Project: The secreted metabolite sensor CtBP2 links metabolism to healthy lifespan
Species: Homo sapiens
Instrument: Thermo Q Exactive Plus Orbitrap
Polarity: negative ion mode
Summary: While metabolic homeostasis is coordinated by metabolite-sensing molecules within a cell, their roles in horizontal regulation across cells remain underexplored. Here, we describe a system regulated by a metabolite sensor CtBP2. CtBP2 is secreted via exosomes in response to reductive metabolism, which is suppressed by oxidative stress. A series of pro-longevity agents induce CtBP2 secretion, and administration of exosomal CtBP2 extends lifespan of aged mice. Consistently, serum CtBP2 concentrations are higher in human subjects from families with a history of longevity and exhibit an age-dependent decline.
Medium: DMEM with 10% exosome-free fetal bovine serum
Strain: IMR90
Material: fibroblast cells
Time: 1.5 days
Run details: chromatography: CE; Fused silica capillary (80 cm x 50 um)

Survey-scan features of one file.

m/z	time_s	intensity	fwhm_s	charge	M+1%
108.996	881	3.7e4	5	-	-
147.030	882	6.7e4	3	-	-
176.936	882	4.9e4	4	-	-
94.981	883	4.6e4	3	-	-
129.019	883	5.6e3	10	-	-
245.007	884	1.2e4	7	1	7
342.983	884	5.6e3	8	-	-
75.562	885	2.2e4	8	-	-
76.970	886	1.7e4	3	-	-
510.859	886	8.4e3	119	-	-
94.981	887	5.8e4	18	-	-
176.936	887	4.5e4	8	-	-
108.996	887	4.2e4	4	-	-
96.968	888	7.7e3	10	-	-
155.002	889	1.4e4	56	-	-
76.970	889	1.9e4	5	-	-
108.996	892	3.9e4	5	-	-
76.970	893	1.8e4	3	-	-
78.960	893	6.6e3	3	-	-
98.974	895	8.3e3	8	-	-
158.484	897	2.1e4	3	2	11
415.951	900	5.0e4	7	1	9
513.928	900	1.3e4	6	1	14
159.481	900	6.2e3	5	-	-
80.963	900	5.4e3	13	-	-
317.974	900	8.7e4	7	1	12
158.484	900	5.0e4	4	2	15
174.947	900	4.5e4	3	-	-
176.936	900	4.4e4	6	-	-
75.562	900	2.2e4	34	-	-
76.970	900	2.1e4	3	-	-
237.010	900	1.8e4	7	1	12
73.029	900	1.3e4	43	-	-
98.974	900	9.3e3	11	-	-
108.996	901	3.8e4	4	-	-
158.484	902	3.3e4	3	-	-
94.981	903	4.9e4	7	-	-
174.947	905	4.6e4	17	-	-
181.072	905	2.1e4	30	-	-
76.970	905	1.9e4	5	-	-
